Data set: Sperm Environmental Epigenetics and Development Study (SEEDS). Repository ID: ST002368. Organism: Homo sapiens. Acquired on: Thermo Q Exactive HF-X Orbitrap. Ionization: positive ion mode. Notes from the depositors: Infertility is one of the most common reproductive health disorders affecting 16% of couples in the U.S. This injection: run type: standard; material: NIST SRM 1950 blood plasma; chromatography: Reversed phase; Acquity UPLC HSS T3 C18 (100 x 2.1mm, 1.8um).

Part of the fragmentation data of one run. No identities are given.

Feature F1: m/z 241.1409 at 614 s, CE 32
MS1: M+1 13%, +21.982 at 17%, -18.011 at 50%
mz,intensity
55.9346,3
84.9592,6
92.0792,2
105.0338,12
130.0827,2
183.9120,42
196.9187,5
201.9231,16
208.9883,3
209.1152,18
219.9308,6
223.8425,2
227.0215,8
227.1283,2
227.9382,14
229.0042,9
229.9176,4
241.1413,100

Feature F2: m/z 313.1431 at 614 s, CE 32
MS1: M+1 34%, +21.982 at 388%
mz,intensity
56.0199,3
84.9595,5
91.0544,28
149.0240,14
255.9495,3
265.0226,5
266.8763,5
281.0515,17
283.0294,14
296.9519,4
297.0456,5
299.0611,100

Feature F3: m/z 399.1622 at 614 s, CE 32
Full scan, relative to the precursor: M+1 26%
mz,intensity
57.2027,7
67.9626,8
80.9485,8
203.6812,8
399.1592,100

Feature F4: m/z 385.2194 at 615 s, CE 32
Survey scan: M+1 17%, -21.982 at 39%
mz,intensity
206.4677,3
366.5124,3
385.2205,100

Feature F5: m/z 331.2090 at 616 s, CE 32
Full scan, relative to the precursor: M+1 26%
mz,intensity
98.9843,2
250.0537,1
302.8031,2
317.0833,2
331.2095,100

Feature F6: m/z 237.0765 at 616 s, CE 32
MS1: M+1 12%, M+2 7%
mz,intensity
60.9177,6
73.0469,12
84.9588,10
107.0521,11
179.9189,10
196.9206,9
197.9260,12
208.0307,10
208.0697,24
223.9387,15
224.0646,100
225.0466,6

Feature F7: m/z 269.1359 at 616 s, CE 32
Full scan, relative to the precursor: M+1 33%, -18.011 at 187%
mz,intensity
84.9594,27
139.0741,8
145.1007,28
163.0748,30
173.0491,13
173.0972,13
185.0937,8
191.1068,100
219.1016,88
222.8980,13
237.0775,11
240.9089,11
269.1327,34

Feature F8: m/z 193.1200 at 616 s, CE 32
mz,intensity
56.9423,10
72.9372,30
84.9598,100
90.9478,19
104.9638,9
115.0068,14
116.9623,30
128.9561,9
132.9576,49
133.0171,30
146.9682,21
150.9689,12
160.9528,23
161.0122,92
164.9808,13
178.9648,22
179.0229,36
193.1207,19

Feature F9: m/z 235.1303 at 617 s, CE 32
mz,intensity
72.9366,7
84.9598,31
100.9903,9
145.0183,8
145.0521,7
163.0269,12
179.1085,10
188.9683,17
189.0439,20
202.8955,11
202.9847,12
203.0519,12
206.9282,10
207.0534,22
220.9892,12
235.1336,100

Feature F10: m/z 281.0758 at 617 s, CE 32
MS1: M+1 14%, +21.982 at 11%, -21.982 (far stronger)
mz,intensity
57.9350,1
84.9594,1
159.9351,1
188.9068,1
237.0871,2
248.9046,1
248.9655,1
252.8836,1
253.8811,1
254.8869,1
266.8864,1
266.9986,1
267.0711,1
281.0760,100

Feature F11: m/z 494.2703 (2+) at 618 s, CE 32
mz,intensity
74.8810,4
80.8134,5
108.5766,3
113.0828,4
142.7790,3
255.6376,3
281.8944,3
440.5659,4
494.2699,100
849.0980,4
965.5411,9
966.5496,4

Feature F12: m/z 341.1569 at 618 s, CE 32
mz,intensity
123.0421,100
137.0573,68

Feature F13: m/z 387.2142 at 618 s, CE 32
mz,intensity
61.5693,85
93.3273,70
109.7218,100
116.8526,82

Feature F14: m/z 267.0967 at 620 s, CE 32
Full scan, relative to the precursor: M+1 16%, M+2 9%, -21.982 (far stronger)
mz,intensity
113.9424,1
119.0858,2
159.1157,1
235.1306,3
267.0963,100

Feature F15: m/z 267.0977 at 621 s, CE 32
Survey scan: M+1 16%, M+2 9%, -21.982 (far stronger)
mz,intensity
84.9598,100
112.9512,66
122.9480,81
204.8899,81
221.9486,83

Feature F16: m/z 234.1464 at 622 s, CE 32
mz,intensity
55.9349,8
72.9374,11
84.9598,17
90.9485,8
145.0494,36
173.0478,7
174.0523,25
190.0171,8
202.0459,25
206.0104,8
220.0282,12
234.1477,100

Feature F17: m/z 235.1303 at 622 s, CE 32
mz,intensity
84.9597,29
140.8969,9
163.0292,15
188.9703,12
189.0434,23
202.9857,11
203.0486,11
206.9786,8
207.0553,20
220.9058,16
235.1315,100

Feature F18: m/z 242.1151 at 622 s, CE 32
mz,intensity
55.9346,7
165.9018,3
167.9168,4
168.9251,5
182.9411,9
183.9124,100
185.9274,6
196.9205,8
200.9518,3
201.9226,33
203.9379,10
211.9071,3
213.9222,4
214.9304,4
219.9345,6
227.9374,33
229.9186,8
242.1126,8

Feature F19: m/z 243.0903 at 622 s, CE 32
mz,intensity
84.9597,11
166.9461,4
183.9107,10
184.9148,20
196.9205,18
196.9733,7
199.0676,9
202.8741,8
210.9373,10
211.0634,29
214.9296,11
220.8853,16
226.1772,6
228.9214,6
228.9465,6
228.9970,6
229.0233,6
229.0751,100

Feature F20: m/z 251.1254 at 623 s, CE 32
mz,intensity
80.9479,6
84.9591,8
98.9842,7
159.0152,6
161.0110,10
173.0117,12
173.0465,4
174.9533,6
188.9698,28
191.0644,4
206.9794,49
218.9777,25
219.0535,7
236.9910,32
237.9064,4
251.1243,100

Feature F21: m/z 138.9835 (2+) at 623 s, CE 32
mz,intensity
57.0291,100
58.1796,98

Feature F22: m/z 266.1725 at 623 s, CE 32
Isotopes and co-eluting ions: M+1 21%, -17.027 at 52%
mz,intensity
84.9597,23
219.8989,19
221.9916,7
234.1466,100
237.9090,49
251.9255,18
266.1765,85

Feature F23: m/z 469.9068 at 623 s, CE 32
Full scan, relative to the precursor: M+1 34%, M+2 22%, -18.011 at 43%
mz,intensity
56.2973,70
203.8827,100
218.8646,85
311.5155,87
407.8457,90

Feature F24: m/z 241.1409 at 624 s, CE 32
mz,intensity
84.9601,10
99.0800,10
105.0336,18
182.9413,8
183.9119,100
185.9273,8
196.9190,6
201.9227,33
203.9390,7
208.9901,6
209.1158,40
211.0283,5
219.9341,7
226.9200,9
227.0256,16
227.9375,27
229.0038,31
229.9162,11

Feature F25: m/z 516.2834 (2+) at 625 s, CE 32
mz,intensity
297.5962,2
516.2828,100
521.6469,2
1009.5905,7
1010.5789,3

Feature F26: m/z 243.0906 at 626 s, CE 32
mz,intensity
84.9595,13
181.9163,5
182.9405,5
183.9111,10
184.9138,19
186.9316,5
196.9198,18
199.0648,6
202.8734,12
202.9219,11
210.9361,10
211.0628,20
214.9304,9
220.8829,18
220.9317,7
228.9209,14
228.9954,8
229.0757,100

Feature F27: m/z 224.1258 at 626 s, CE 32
mz,intensity
84.9600,15
90.9476,9
105.9351,29
107.9517,10
127.9572,11
145.9669,21
147.9471,9
149.9615,42
159.9828,13
163.9775,20
167.9731,11
177.9654,14
195.9123,38
196.9223,9
208.0350,28
210.0112,17
210.9508,22
224.1282,100

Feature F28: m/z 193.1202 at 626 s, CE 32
mz,intensity
56.9424,9
56.9651,9
72.9372,31
84.9598,100
90.9478,19
115.0065,16
116.9623,26
128.9569,9
132.9576,49
133.0174,32
146.9676,21
150.9688,12
160.9524,24
161.0122,98
164.9807,13
178.9648,20
179.0230,41
193.1224,45

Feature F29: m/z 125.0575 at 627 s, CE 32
mz,intensity
62.9361,4
69.0334,5
78.9972,6
80.0495,4
83.0491,4
92.9010,42
92.9488,9
93.0128,24
95.9330,5
97.0073,15
104.9484,4
107.0855,4
108.0447,6
108.9415,29
110.9126,5
110.9565,18
111.0234,100
125.0582,8

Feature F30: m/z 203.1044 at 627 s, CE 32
mz,intensity
70.9580,6
72.9375,6
84.9597,33
108.9417,9
110.9570,13
115.1312,6
126.9561,5
129.1385,4
138.9514,6
144.9971,7
156.9639,14
161.0118,5
170.9514,5
171.0646,4
173.0504,4
186.0514,6
189.0036,20
203.1050,100

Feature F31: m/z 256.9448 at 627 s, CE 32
mz,intensity
80.9480,5
84.9597,20
102.9718,4
168.9284,4
182.9092,8
186.9392,6
196.9209,4
198.9030,6
200.9212,8
210.9512,8
214.9341,6
216.9154,11
224.9193,12
225.0827,19
229.0760,4
242.9292,58
243.0328,4
243.0911,100

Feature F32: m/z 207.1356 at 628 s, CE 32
mz,intensity
84.9596,46
90.9473,9
99.0809,19
104.9636,8
128.9563,23
128.9845,10
145.9622,12
146.9669,42
146.9952,27
160.9457,22
164.9773,16
165.0076,16
174.9906,18
177.9549,10
178.9570,49
192.9695,52
193.0073,9
207.1357,100

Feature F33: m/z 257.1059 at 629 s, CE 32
mz,intensity
80.9475,3
84.9598,14
182.9090,4
186.9388,3
195.0710,3
196.9249,4
198.9039,4
200.9207,5
210.9510,5
213.0789,8
214.9346,4
216.9128,8
224.9170,11
225.0797,21
229.0759,3
242.9300,43
243.0411,3
243.0906,100

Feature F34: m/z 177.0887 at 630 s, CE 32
mz,intensity
72.9371,3
84.9597,100
98.9867,6
100.9580,9
102.9703,7
114.9846,2
130.9798,5
131.0024,2
132.9954,5
144.9949,5
145.0341,2
158.9734,2
162.9611,2
163.0028,4

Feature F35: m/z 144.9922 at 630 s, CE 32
mz,intensity
84.9597,100
88.0754,2
98.9867,8
99.0437,10
100.9576,3
102.9703,10
116.9991,5
127.0382,3
143.1184,3

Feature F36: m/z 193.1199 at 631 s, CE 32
mz,intensity
56.9652,9
72.9372,25
84.9597,100
90.9477,11
104.9632,9
115.0068,12
116.9622,25
128.9567,10
132.9575,44
133.0172,31
146.9680,20
150.9681,9
160.9518,21
161.0120,93
164.9794,9
178.9660,15
179.0231,30
193.1204,66

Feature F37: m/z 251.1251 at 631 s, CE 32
mz,intensity
80.9480,20
81.0707,9
84.9598,13
98.9847,15
161.0119,18
173.0105,27
188.9689,55
192.9652,10
206.9794,100
218.9808,45
220.9961,13
223.0125,14
236.9924,68

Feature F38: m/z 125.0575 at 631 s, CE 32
mz,intensity
61.9280,4
62.9358,5
78.9973,6
92.9014,38
92.9497,10
93.0126,25
95.9334,5
96.9412,4
97.0078,12
97.0645,3
104.9483,5
107.0288,4
107.0867,4
108.0453,7
108.9413,27
110.9133,5
110.9565,19
111.0234,100

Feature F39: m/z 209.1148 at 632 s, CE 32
mz,intensity
72.9371,12
80.9481,6
84.9598,100
90.9477,9
99.0801,13
102.9471,6
114.9844,10
116.9633,6
118.9428,8
130.9789,20
130.9988,6
132.9945,18
144.9825,14
148.9898,18
158.9742,18
162.9931,18
176.9837,78
209.1166,66

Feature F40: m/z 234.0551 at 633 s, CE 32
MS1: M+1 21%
mz,intensity
55.9349,21
72.9373,20
84.9597,30
90.9478,20
100.9906,21
132.9583,18
142.9804,18
145.0490,89
165.9926,21
174.0510,51
202.0495,100
215.8909,18
219.9747,16
220.0274,28

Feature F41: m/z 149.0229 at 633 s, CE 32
mz,intensity
50.6106,8
84.9598,100
121.0286,9
149.0230,33

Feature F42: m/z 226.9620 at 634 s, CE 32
mz,intensity
84.9597,100
90.9772,26
93.0707,6
99.0813,8
134.9588,17
148.8254,6
159.0141,9
180.9635,7
182.9902,19
191.8388,6
194.9344,10
195.0996,85
209.1154,56
211.1173,7
212.9451,80
212.9942,11
213.0817,6
226.9589,8

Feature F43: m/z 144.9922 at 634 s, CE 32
mz,intensity
56.9651,2
84.9598,100
88.0762,2
98.9871,9
99.0442,7
100.9585,3
102.9703,9
116.9989,5
127.0397,2

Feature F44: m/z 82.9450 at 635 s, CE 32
mz,intensity
55.0546,100
56.0496,18

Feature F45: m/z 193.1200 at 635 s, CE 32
mz,intensity
56.9426,8
56.9651,9
72.9371,24
84.9598,100
90.9480,15
115.0069,14
116.9622,27
128.9573,11
132.9577,41
133.0174,28
146.9681,21
150.9688,9
160.9528,20
161.0120,91
164.9791,8
178.9645,16
179.0226,30
193.1223,27

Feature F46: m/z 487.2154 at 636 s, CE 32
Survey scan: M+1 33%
mz,intensity
148.6129,6
199.2924,6
215.7937,6
302.7851,7
487.2170,100

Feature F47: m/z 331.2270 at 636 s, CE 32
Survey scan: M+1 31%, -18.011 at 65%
mz,intensity
84.9593,87
175.1127,26
182.9723,40
253.1943,61
271.2057,100
295.2034,34
313.2154,47
317.0544,89
318.0541,28

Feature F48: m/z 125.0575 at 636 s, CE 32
mz,intensity
61.9282,3
62.9354,3
78.9970,6
79.0543,3
80.0495,3
83.0602,2
84.0446,4
92.9010,35
92.9483,6
93.0130,19
95.9331,4
97.0077,12
104.9476,4
108.0440,10
108.9412,24
110.9127,3
110.9567,21
111.0234,100

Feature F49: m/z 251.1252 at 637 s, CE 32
mz,intensity
84.9599,12
98.9839,11
116.9833,6
161.0116,8
173.0102,19
173.0455,7
188.9697,40
204.9662,8
206.9803,52
218.9770,29
219.0553,7
236.9924,33
251.1221,100

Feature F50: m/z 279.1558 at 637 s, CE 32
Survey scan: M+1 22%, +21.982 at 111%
mz,intensity
80.9483,13
84.9599,30
123.0415,9
149.0235,100
158.9294,10
165.0883,12
190.8757,17
208.8844,35
223.0760,11
232.9273,36
233.0706,22
265.9396,13

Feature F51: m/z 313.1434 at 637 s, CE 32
mz,intensity
71.0856,4
72.0701,4
80.9483,5
91.0543,34
149.0238,18
214.1479,4
253.1974,5
265.0190,5
281.0510,21
281.1124,4
283.0318,11
296.9561,4
297.0455,5
299.0622,100

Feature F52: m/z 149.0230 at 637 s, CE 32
mz,intensity
59.7426,8
62.3101,8
84.9597,100
106.9904,9
130.2647,8
149.0228,38

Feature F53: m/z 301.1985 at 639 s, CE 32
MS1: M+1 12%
mz,intensity
173.0508,2
175.0452,4
193.0547,2
198.8553,1
272.8581,2
287.0465,2
301.2020,100

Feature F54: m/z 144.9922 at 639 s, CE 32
mz,intensity
84.9598,100
88.0751,3
98.9868,9
99.0442,9
100.9579,3
102.9705,9
116.9976,5
117.0693,2
143.1167,3

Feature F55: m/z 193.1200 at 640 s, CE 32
mz,intensity
56.9653,10
72.9372,24
84.9597,100
90.9478,13
115.0066,14
116.9624,22
128.9557,9
132.9576,40
133.0172,27
146.9673,20
147.9652,8
150.9688,12
160.9528,18
161.0120,89
164.9797,12
178.9644,18
179.0230,40
193.1235,15

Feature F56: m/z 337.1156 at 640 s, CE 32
mz,intensity
139.0737,18
190.8741,24
202.8727,34
208.8830,48
218.8689,100
219.8738,13
220.8832,58
236.8791,24
248.8780,12
258.8671,28
274.8647,15
276.8744,12
304.9408,12
308.8984,30
322.9226,37

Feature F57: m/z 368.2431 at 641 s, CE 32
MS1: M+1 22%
mz,intensity
72.0806,20
131.0943,53
268.1533,12
283.1773,100
312.1793,43
368.2404,53

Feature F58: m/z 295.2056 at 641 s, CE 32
mz,intensity
84.9597,41
174.9012,26
177.8661,26
190.8710,55
195.8755,42
201.8660,22
208.8830,100
218.8684,33
225.8849,28
226.8922,32
236.8783,83
248.9046,61
250.8932,89
251.8651,22
254.8891,27
268.9077,58
269.8765,24
281.9126,50

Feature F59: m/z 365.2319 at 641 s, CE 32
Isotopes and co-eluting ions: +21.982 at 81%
mz,intensity
121.0654,47
190.0779,20
218.8681,45
220.8826,22
269.1885,100
277.1898,24
336.9313,83
349.2376,22

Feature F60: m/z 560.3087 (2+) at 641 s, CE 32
mz,intensity
313.2229,7
560.3099,100
895.0725,8
1097.6018,7
